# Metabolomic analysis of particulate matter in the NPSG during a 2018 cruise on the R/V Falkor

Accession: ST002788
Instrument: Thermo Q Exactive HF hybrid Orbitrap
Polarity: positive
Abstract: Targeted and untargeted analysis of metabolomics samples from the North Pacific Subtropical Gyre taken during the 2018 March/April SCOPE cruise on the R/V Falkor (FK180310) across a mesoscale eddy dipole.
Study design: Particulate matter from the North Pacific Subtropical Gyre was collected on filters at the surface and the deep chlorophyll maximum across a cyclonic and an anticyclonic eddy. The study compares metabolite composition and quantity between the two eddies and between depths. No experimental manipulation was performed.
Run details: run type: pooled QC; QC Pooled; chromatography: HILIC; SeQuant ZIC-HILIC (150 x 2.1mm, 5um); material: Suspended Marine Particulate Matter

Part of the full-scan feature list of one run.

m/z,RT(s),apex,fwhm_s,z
137.060,35,5.2e4,9,-
448.291,35,5.1e4,9,-
396.223,35,4.7e4,7,-
235.133,35,4.3e4,9,-
250.129,36,6.2e4,31,-
198.113,36,5.3e4,9,-
167.143,37,6.4e4,26,-
309.168,37,5.3e4,15,-
218.103,37,4.5e4,8,-
216.160,37,4.2e4,8,-
119.069,38,4.7e4,14,-
191.107,39,5.9e4,35,-
256.155,39,5.7e4,52,-
214.108,40,5.1e4,9,-
119.090,41,5.2e4,6,-
290.269,41,4.8e4,22,-
246.134,42,7.6e4,50,-
323.147,42,6.6e4,46,-
177.091,42,6.3e4,43,-
221.117,42,5.7e4,19,-
281.174,42,5.3e4,13,-
160.097,42,5.2e4,11,-
245.139,43,6.7e4,56,-
143.070,43,6.1e4,18,-
184.097,43,5.3e4,16,-
128.107,44,4.7e4,16,-
151.148,45,5.8e4,53,-
164.107,45,5.7e4,37,-
259.118,45,5.5e4,13,-
142.052,45,5.5e4,29,-
179.143,45,5.5e4,33,-
278.212,45,5.3e4,17,-
231.123,46,5.5e4,20,-
82.053,46,4.9e4,7,-
331.176,46,4.8e4,23,-
425.215,46,4.3e4,8,-
202.108,47,5.9e4,28,-
261.133,47,5.8e4,46,-
149.082,47,4.9e4,7,-
353.158,48,6.4e4,11,-
207.124,48,5.0e4,6,-
106.972,48,4.9e4,7,-
184.105,48,4.6e4,6,-
71.050,49,5.1e4,9,-
111.067,49,4.9e4,8,-
293.136,49,4.6e4,9,-
183.138,50,6.2e4,45,-
385.221,50,5.3e4,16,-
207.138,50,5.8e4,44,-
313.996,52,2.0e5,117,-
228.131,52,4.6e4,4,-
292.139,54,5.2e4,20,-
306.228,55,5.8e4,46,-
230.175,55,5.8e4,54,-
476.286,55,5.6e4,7,-
82.053,55,5.0e4,6,-
406.244,56,1.5e5,415,-
212.936,56,1.0e5,34,-
398.873,56,5.9e4,44,-
243.159,56,5.4e4,45,-
137.060,56,4.7e4,7,-
318.900,57,2.4e5,31,-
294.191,57,2.2e5,188,-
129.957,57,2.2e5,38,-
380.875,57,1.5e5,37,-
380.901,57,1.3e5,29,-
321.211,57,7.2e4,84,-
464.845,57,6.8e4,42,-
353.237,57,6.7e4,36,-
383.400,57,6.6e4,7,-
462.306,57,6.5e4,9,-
216.123,57,6.3e4,78,-
235.133,57,5.1e4,5,-
308.207,58,1.6e5,229,-
422.275,58,1.2e5,118,-
274.936,58,1.1e5,29,-
208.939,58,9.0e4,33,-
121.973,58,7.9e4,45,-
191.029,58,6.8e4,37,-
464.883,58,6.6e4,23,-
424.254,58,5.6e4,21,-
274.201,59,1.5e5,78,-
304.212,59,1.5e5,195,-
398.994,59,1.3e5,70,-
410.275,59,9.2e4,86,-
400.992,59,7.3e4,18,-
112.084,59,6.3e4,35,-
270.170,59,5.3e4,8,-
402.883,60,9.9e4,37,-
406.280,60,8.5e4,45,-
332.243,60,8.3e4,124,-
163.075,60,7.5e4,53,-
335.190,60,6.8e4,61,-
381.231,60,6.3e4,96,-
153.127,60,6.1e4,61,-
466.302,60,5.9e4,33,-
334.944,60,5.9e4,28,-
315.142,60,5.4e4,8,-
207.124,60,4.9e4,9,-
98.097,61,6.6e4,36,-
478.302,61,6.6e4,54,-
462.270,61,5.8e4,8,-
167.118,61,5.5e4,24,-
409.263,61,5.2e4,6,-
105.043,62,2.3e5,79,-
297.050,62,1.9e5,56,-
378.249,62,1.4e5,123,-
330.191,62,1.1e5,247,-
161.999,62,1.1e5,107,-
104.009,62,7.7e4,45,-
268.893,62,7.0e4,34,-
96.958,62,5.6e4,19,-
302.233,62,5.2e4,4,-
390.249,63,1.8e5,133,-
149.014,63,1.1e5,47,-
357.968,63,8.9e4,47,-
106.972,63,8.1e4,35,-
446.847,63,7.2e4,30,-
446.275,63,7.0e4,46,-
141.139,63,6.8e4,9,-
411.990,63,6.2e4,51,-
397.184,63,5.6e4,36,-
284.197,63,5.2e4,10,-
332.207,64,2.2e5,386,-
348.238,64,2.0e5,83,-
318.228,64,1.5e5,87,-
266.223,64,1.1e5,428,-
384.979,64,7.1e4,45,-
105.045,64,6.0e4,35,-
252.928,64,5.6e4,13,-
165.102,64,4.7e4,6,-
402.249,64,1.0e5,128,-
144.928,64,8.9e4,49,-
252.916,64,8.1e4,57,-
363.221,64,8.0e4,171,-
526.884,64,7.8e4,33,-
448.291,64,7.8e4,71,-
365.237,64,7.7e4,83,-
388.269,64,7.0e4,37,-
138.055,64,6.3e4,52,-
203.956,65,8.3e4,135,-
307.195,65,7.4e4,55,-
284.149,65,5.6e4,52,-
271.190,65,5.3e4,15,-
116.119,65,4.6e4,10,-
270.170,66,5.0e4,4,-
288.217,68,8.1e4,117,-
215.164,68,5.7e4,5,-
335.226,68,5.3e4,20,-
290.269,69,6.5e4,19,-
128.071,69,6.4e4,11,-
159.117,69,6.2e4,7,-
418.280,69,6.1e4,15,-
351.221,69,5.8e4,49,-
494.297,69,5.8e4,15,-
248.186,69,5.3e4,6,-
191.107,69,4.9e4,7,-
99.092,70,5.8e4,21,-
73.077,70,5.3e4,23,-
266.160,71,5.9e4,11,-
357.152,71,5.0e4,9,-
464.286,72,7.7e4,74,-
383.400,72,6.5e4,21,-
141.139,72,5.3e4,10,-
339.179,73,5.2e4,6,-
73.532,74,5.8e4,9,-
112.087,74,5.8e4,15,-
324.077,74,4.6e4,16,-
128.107,74,4.5e4,6,-
87.056,74,4.4e4,10,-
420.259,75,1.7e5,423,-
336.238,75,1.1e5,140,-
295.190,75,7.2e4,55,-
222.149,75,6.9e4,117,-
350.254,75,6.5e4,59,-
462.270,75,6.3e4,15,-
140.143,75,5.4e4,6,-
117.103,75,4.9e4,8,-
270.170,75,4.7e4,9,-
376.233,75,2.5e5,449,-
273.170,75,6.4e4,58,-
245.139,75,6.0e4,8,-
216.160,76,5.1e4,7,-
203.184,76,5.1e4,6,-
239.089,77,4.9e4,5,-
137.107,78,5.6e4,21,-
202.108,79,5.3e4,22,-
169.069,79,4.8e4,9,-
60.065,80,6.9e4,52,-
376.197,80,6.4e4,59,-
339.921,80,5.1e4,14,-
194.085,80,5.1e4,17,-
82.053,81,5.2e4,23,-
183.138,81,5.2e4,16,-
243.207,81,5.1e4,28,-
281.137,82,5.5e4,27,-
271.190,83,5.4e4,24,-
142.123,83,4.7e4,5,-
278.196,84,8.4e4,197,-
165.102,84,5.1e4,5,-
111.067,85,4.8e4,13,-
143.070,85,4.2e4,10,-
221.117,86,5.9e4,17,-
105.045,86,5.6e4,36,-
184.097,86,4.9e4,16,-
288.181,87,2.4e5,429,-
362.254,87,7.1e4,109,-
418.280,87,6.1e4,8,-
381.189,87,5.8e4,7,-
185.154,87,5.5e4,33,-
96.958,87,5.5e4,7,-
299.185,87,5.4e4,17,-
476.286,88,5.9e4,27,-
273.170,88,5.7e4,11,-
149.082,88,5.7e4,15,-
84.081,89,6.5e4,151,-
118.123,89,6.3e4,94,-
191.107,89,5.8e4,24,-
200.128,90,4.8e4,11,-
207.102,91,5.0e4,19,-
119.090,93,6.1e4,48,-
80.948,93,5.6e4,8,-
113.071,93,5.4e4,25,-
334.944,93,5.0e4,8,-
462.270,93,4.8e4,9,-
353.157,94,6.7e4,10,-
99.092,94,4.7e4,9,-
305.179,97,5.5e4,7,-
169.069,97,4.5e4,12,-
111.067,97,4.0e4,7,-
97.040,98,5.4e4,34,-
228.196,98,2.5e5,31,-
280.176,98,1.5e5,6,-
192.138,98,6.4e4,7,-
300.217,98,5.8e4,9,-
216.160,98,5.1e4,9,-
388.269,98,4.5e4,8,-
295.116,98,4.5e4,6,-
181.031,98,4.2e4,7,-
236.149,99,9.3e4,7,-
250.178,99,4.8e4,6,-
184.105,99,4.6e4,6,-
164.107,99,4.5e4,10,-
149.060,101,5.6e4,6,-
137.107,103,4.3e4,7,-
385.221,105,6.5e4,35,-
198.185,106,2.4e5,22,-
196.170,106,2.0e5,10,-
432.280,106,1.8e5,7,-
171.149,106,1.8e5,527,-
418.244,106,1.3e5,289,-
476.307,106,9.7e4,7,-
137.060,106,6.9e4,11,-
82.053,106,5.4e4,7,-
126.092,106,5.3e4,28,-
380.875,106,5.3e4,11,-
143.070,106,4.7e4,10,-
309.168,107,6.1e4,5,-
383.400,107,5.1e4,14,-
278.211,107,4.7e4,21,-
149.082,107,4.5e4,7,-
165.102,107,4.4e4,9,-
99.092,108,8.5e4,30,-
462.271,108,7.3e4,17,-
466.302,108,4.8e4,6,-
266.173,109,1.0e5,9,-
289.249,109,9.1e4,7,-
268.155,109,7.8e4,151,-
290.269,109,5.5e4,31,-
446.275,109,5.2e4,6,-
306.228,109,5.1e4,8,-
295.115,109,4.7e4,7,-
167.118,110,7.5e4,59,-
159.117,110,6.2e4,28,-
406.280,110,5.0e4,10,-
327.201,111,1.0e5,5,-
239.089,111,5.8e4,10,-
243.207,111,5.7e4,16,-
322.223,112,7.6e4,88,-
112.084,112,6.1e4,24,-
73.532,113,6.0e4,9,-
418.280,113,5.9e4,7,-
137.107,113,5.0e4,8,-
385.111,114,1.3e5,6,-
272.186,114,1.0e5,413,-
271.190,114,5.8e4,9,-
119.090,114,5.2e4,14,-
228.160,115,1.0e5,418,-
302.196,116,2.0e5,352,-
399.912,116,1.8e5,7,-
397.912,116,1.7e5,8,-
230.175,116,1.2e5,16,-
212.165,116,1.1e5,13,-
192.160,116,5.4e4,4,-
397.184,117,5.5e4,10,-
286.165,118,9.9e4,381,-
221.118,118,5.6e4,18,-
179.143,119,6.8e4,40,-
406.281,119,5.1e4,4,-
117.103,120,1.0e5,27,-
383.205,120,7.6e4,112,-
357.191,120,7.1e4,54,-
137.060,120,6.6e4,19,-
124.112,120,5.4e4,13,-
185.154,120,5.3e4,11,-
192.102,121,1.1e5,237,-
258.170,121,9.2e4,187,-
358.222,121,7.5e4,169,-
281.137,121,6.8e4,41,-
169.050,121,6.2e4,7,-
281.175,121,5.2e4,5,-
212.149,122,2.1e5,5,-
198.149,122,2.0e5,6,-
214.144,122,1.3e5,428,-
338.217,122,1.2e5,85,-
216.160,122,1.2e5,9,-
301.126,122,9.4e4,26,-
344.207,122,9.0e4,402,-
264.181,122,8.2e4,126,-
432.260,122,7.8e4,119,-
126.092,122,7.1e4,87,-
355.174,122,6.3e4,58,-
181.134,122,6.2e4,4,-
448.291,122,5.6e4,7,-
105.045,122,5.4e4,6,-
143.070,122,5.3e4,20,-
165.102,122,4.7e4,19,-
230.139,123,1.8e5,462,-
187.144,123,1.6e5,5,-
152.107,123,1.5e5,454,-
156.102,123,1.4e5,369,-
210.113,123,1.4e5,25,-
226.144,123,1.3e5,29,-
232.155,123,1.2e5,460,-
225.123,123,1.1e5,23,-
211.096,123,9.4e4,213,-
284.149,123,8.3e4,80,-
216.123,123,7.4e4,40,-
140.107,123,7.1e4,215,-
323.147,123,6.2e4,22,-
141.054,123,5.8e4,15,-
201.112,124,1.7e5,370,-
285.131,124,1.6e5,377,-
228.123,124,1.3e5,184,-
215.092,124,1.3e5,5,-
242.139,124,1.2e5,126,-
187.097,124,1.2e5,35,-
245.139,124,1.0e5,20,-
211.144,124,9.1e4,4,-
227.175,124,8.6e4,7,-
227.091,124,7.3e4,13,-
318.155,124,6.2e4,31,-
185.081,124,2.4e5,10,-
264.144,124,1.4e5,11,-
226.108,124,1.3e5,9,-
196.097,124,9.9e4,142,-
202.108,124,8.9e4,51,-
183.113,124,8.2e4,126,-
232.118,124,7.7e4,9,-
83.050,124,7.5e4,60,-
153.102,124,6.8e4,40,-
239.089,124,6.3e4,7,-
158.118,124,6.1e4,24,-
128.107,124,5.7e4,13,-
119.069,124,5.6e4,18,-
244.118,124,5.2e4,14,-
131.118,125,1.9e5,479,-
247.167,125,1.4e5,9,-
171.065,125,1.3e5,26,-
250.129,125,9.1e4,40,-
198.113,125,7.4e4,41,-
240.123,125,7.0e4,74,-
173.080,125,6.9e4,11,-
139.086,125,6.6e4,47,-
256.155,125,6.0e4,64,-
167.143,125,5.6e4,72,-
315.301,125,5.5e4,5,-
125.082,126,2.4e5,462,-
106.066,126,9.5e4,143,-
138.055,126,7.7e4,40,-
96.958,126,7.0e4,23,-
169.069,126,6.7e4,26,-
113.071,126,6.1e4,30,-
310.186,126,6.0e4,38,-
85.077,126,5.9e4,7,-
151.087,127,2.0e5,485,-
137.984,127,1.4e5,190,-
218.103,127,6.2e4,18,-
188.092,127,5.8e4,12,-
135.067,127,5.0e4,5,-
163.033,128,2.1e5,238,-
259.118,128,5.8e4,21,-
147.092,129,8.3e4,81,-
194.085,129,7.4e4,112,-
147.081,129,7.0e4,59,-
184.097,129,6.5e4,34,-
152.047,129,5.2e4,5,-
87.056,130,5.3e4,14,-
89.060,134,9.3e4,22,-
212.149,135,1.1e5,4,-
